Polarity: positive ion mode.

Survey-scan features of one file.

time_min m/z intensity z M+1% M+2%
2.31 441.548 4.6e3 - - -
2.32 551.562 2.6e4 - - -
2.32 551.311 2.1e4 2 77 -
2.32 569.069 1.8e4 2 78 -
2.32 734.740 1.5e4 3 111 -
2.32 561.050 9.0e3 - - -
2.32 334.138 7.4e3 - - -
2.32 552.063 6.8e3 - - -
2.32 591.352 6.3e3 3 95 -
2.32 560.799 6.1e3 2 82 -
2.32 346.859 5.3e3 - - -
2.32 295.073 7.7e3 - - -
2.32 423.258 6.1e3 2 42 -
2.33 148.112 3.3e4 1 12 -
2.33 229.152 9.6e3 - - -
2.33 350.835 5.2e3 - - -
2.33 346.219 4.9e3 - - -
2.33 130.064 3.9e4 1 14 -
2.33 447.132 3.6e4 1 22 -
2.33 243.044 2.5e4 - - -
2.33 485.358 2.4e4 1 26 -
2.33 373.002 1.1e4 - - -
2.33 341.012 9.0e3 - - -
2.33 290.056 7.3e3 - - -
2.33 689.171 5.5e3 - - -
2.33 466.110 4.5e3 - - -
2.34 306.038 1.8e4 - - -
2.34 91.054 1.3e4 - - -
2.34 273.071 7.8e3 - - -
2.34 302.082 6.6e3 - - -
2.34 359.209 5.1e3 2 49 -
2.35 474.757 1.6e4 2 48 -
2.35 279.089 9.5e3 - - -
2.35 414.907 1.8e4 3 69 -
2.35 337.139 7.1e3 1 26 -
2.35 485.743 5.8e3 2 58 -
2.36 398.718 5.6e3 - - -
2.37 258.087 6.2e3 - - -
2.37 405.600 8.4e3 2 34 -
2.37 378.641 7.2e3 - - -
